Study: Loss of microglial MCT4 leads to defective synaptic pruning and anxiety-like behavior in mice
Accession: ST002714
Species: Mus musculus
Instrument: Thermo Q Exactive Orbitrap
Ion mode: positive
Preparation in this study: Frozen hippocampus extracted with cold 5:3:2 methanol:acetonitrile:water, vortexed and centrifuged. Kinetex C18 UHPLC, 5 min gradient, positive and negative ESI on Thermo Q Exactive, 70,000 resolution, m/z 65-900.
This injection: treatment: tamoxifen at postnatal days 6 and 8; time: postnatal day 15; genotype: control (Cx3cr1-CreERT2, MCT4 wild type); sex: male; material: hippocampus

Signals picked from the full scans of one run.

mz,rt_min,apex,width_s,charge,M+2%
72.056,0.67,1.9e6,2,-,-
87.079,0.67,1.6e6,2,-,-
146.118,0.68,1.6e7,1,1,-
154.059,0.68,2.8e6,1,-,-
170.033,0.68,2.7e6,2,-,-
220.968,0.68,2.5e6,3,-,-
136.049,0.68,1.5e6,2,-,-
152.014,0.68,9.4e5,3,-,-
324.059,0.68,8.6e5,2,-,-
116.071,0.68,3.4e7,1,1,-
142.027,0.68,6.6e6,5,-,-
70.065,0.68,1.9e6,1,-,-
310.113,0.68,1.3e6,2,-,-
170.042,0.68,1.1e6,3,-,-
332.095,0.68,9.4e5,2,-,-
348.070,0.69,2.0e7,2,1,-
244.093,0.69,3.7e6,1,-,-
112.051,0.69,2.7e6,1,-,-
131.501,0.69,1.6e6,3,-,-
148.056,0.69,1.3e6,2,-,-
370.052,0.69,1.1e6,1,-,-
247.042,0.70,2.0e6,3,1,-
74.097,0.70,1.8e6,1,-,-
263.016,0.70,8.6e5,2,-,-
308.091,0.71,1.2e8,2,1,4
137.046,0.71,9.7e7,2,1,1
204.123,0.71,5.0e7,2,1,-
123.055,0.71,5.0e7,9,1,-
118.086,0.71,2.3e7,2,1,-
160.133,0.71,1.8e7,2,1,-
182.081,0.71,1.3e7,1,1,-
150.059,0.71,9.7e6,1,1,8
192.160,0.71,7.7e6,1,1,-
269.088,0.71,7.7e6,1,1,-
177.040,0.71,7.2e6,2,1,15
72.081,0.71,6.0e6,2,-,-
146.093,0.71,4.4e6,2,-,-
136.076,0.71,3.3e6,1,1,-
84.044,0.71,2.9e6,2,-,-
165.055,0.71,2.9e6,1,-,-
130.087,0.71,2.0e6,2,-,-
141.018,0.71,1.6e6,1,-,-
277.103,0.71,1.6e6,2,1,-
284.099,0.71,1.5e6,1,-,-
349.118,0.71,1.5e6,1,-,-
268.104,0.71,1.5e6,1,-,-
113.035,0.71,1.4e6,1,-,-
136.062,0.71,1.3e6,2,-,-
248.149,0.71,1.3e6,1,-,-
576.172,0.71,1.2e6,1,-,-
138.043,0.71,1.2e6,1,-,-
615.175,0.71,1.1e6,1,-,-
162.076,0.71,1.0e6,2,-,-
129.018,0.71,9.7e5,1,-,-
95.013,0.71,8.5e5,1,-,-
119.049,0.71,8.0e5,1,-,-
307.083,0.71,7.7e5,2,-,-
176.056,0.71,1.4e7,2,1,1
134.045,0.71,1.1e7,3,-,-
349.055,0.71,6.0e6,3,1,-
330.073,0.71,5.5e6,2,1,4
158.045,0.71,3.4e6,3,-,-
241.155,0.71,2.8e6,1,1,-
146.027,0.71,2.7e6,3,1,-
133.032,0.71,2.3e6,1,-,-
346.047,0.71,2.0e6,1,-,-
194.118,0.71,1.9e6,2,-,-
291.070,0.71,1.7e6,2,1,-
125.987,0.71,1.5e6,3,-,-
159.028,0.71,1.4e6,2,-,-
364.065,0.71,1.4e6,9,1,-
149.024,0.71,1.4e6,3,-,-
307.044,0.71,1.3e6,1,-,-
214.011,0.71,1.2e6,2,1,-
313.012,0.71,1.1e6,3,-,-
271.985,0.71,1.0e6,3,-,-
153.041,0.71,9.5e5,2,-,-
229.155,0.71,9.0e5,1,-,-
371.037,0.71,8.8e5,8,-,-
218.139,0.71,8.6e5,1,-,-
261.058,0.71,8.5e5,4,-,-
110.522,0.71,7.5e5,2,-,-
83.060,0.72,1.5e7,3,-,-
153.139,0.72,8.7e5,2,-,-
157.010,0.72,8.5e5,3,-,-
98.984,0.72,5.2e6,7,-,-
98.512,0.73,9.8e6,3,-,-
172.957,0.73,3.8e6,3,1,28
86.097,0.73,2.0e6,3,-,-
143.997,0.73,8.0e5,3,-,-
83.060,0.73,1.5e7,1,-,-
90.526,0.74,7.6e6,3,-,-
89.507,0.74,3.9e6,3,-,-
102.034,0.74,1.3e7,3,-,-
132.102,0.74,7.0e6,3,1,-
111.039,0.75,2.3e6,16,-,-
97.534,0.75,1.1e6,6,-,-
83.060,0.76,1.5e7,1,-,-
113.964,0.76,9.9e6,5,-,-
127.980,0.76,4.9e6,5,1,-
